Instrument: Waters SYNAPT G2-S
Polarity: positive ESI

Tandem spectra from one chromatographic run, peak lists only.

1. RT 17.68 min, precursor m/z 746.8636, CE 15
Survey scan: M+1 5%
328.2350 64
405.7721 100
442.7481 64
447.7874 93
542.2451 70
543.3292 80
564.7112 66
610.6583 73
675.6737 75
737.7427 68

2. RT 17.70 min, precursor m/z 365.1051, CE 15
186.8271 29
231.8398 43
244.8242 55
245.2144 46
257.8496 31
283.8007 63
289.8373 100
306.2357 39
318.7956 71
325.7910 43

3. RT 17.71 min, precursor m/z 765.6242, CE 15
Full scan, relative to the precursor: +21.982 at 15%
249.1816 59
270.9727 59
344.9567 62
436.2088 66
549.6354 66
562.2554 57
579.6974 100
683.6315 66
698.8835 59
714.1582 55

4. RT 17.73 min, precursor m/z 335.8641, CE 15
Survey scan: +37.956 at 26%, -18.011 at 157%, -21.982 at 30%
188.8368 100
201.8735 65
234.8714 63
259.8213 58
269.7868 50
272.8574 62
275.8589 81
277.8071 75
277.8293 48
318.2415 50

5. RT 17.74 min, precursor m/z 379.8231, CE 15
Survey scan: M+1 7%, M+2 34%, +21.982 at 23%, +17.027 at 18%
136.0627 98
190.8975 60
213.2234 68
249.8340 70
297.8549 100
298.8005 68
305.3223 62
317.8140 77
346.7653 68
360.0659 74

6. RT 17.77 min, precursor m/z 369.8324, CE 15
124.9917 100
183.0851 86
212.8237 60
223.1120 97
223.1280 94
239.0689 91
244.7885 63
251.0689 80
264.8484 60
278.3103 66

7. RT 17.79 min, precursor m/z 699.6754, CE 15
158.9630 68
158.9712 58
162.0925 94
177.0352 52
226.9491 100
367.1989 46
415.7673 44
489.7343 100
529.6505 44
609.7304 74

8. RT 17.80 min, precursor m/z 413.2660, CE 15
198.0578 85
218.8617 74
221.2653 85
263.8152 94
267.8087 66
293.7994 100
305.7885 68
332.8204 72
354.7614 96
367.8337 70

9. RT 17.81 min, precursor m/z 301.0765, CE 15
134.9393 89
158.0940 57
172.8667 57
178.0705 51
196.0058 100
204.8361 40
209.8682 40
227.8782 40
241.8840 64
265.8326 40

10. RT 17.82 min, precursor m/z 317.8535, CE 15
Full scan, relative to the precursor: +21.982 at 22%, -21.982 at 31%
120.9847 46
136.0617 63
147.1160 65
170.9453 44
173.9807 63
211.8491 89
214.8306 54
216.1974 100
234.9638 54
239.8759 75

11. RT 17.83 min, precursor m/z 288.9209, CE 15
116.9330 100
127.8827 37
150.9129 35
180.8997 47
194.8703 44
209.8774 44
212.8766 47
231.8841 44
247.8776 42
262.1522 49

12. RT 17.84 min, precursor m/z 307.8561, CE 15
185.8367 17
201.8402 18
209.8692 100
209.8749 95
210.8799 19
227.8837 23
249.8319 26
250.9028 46
251.8888 20
268.9094 17
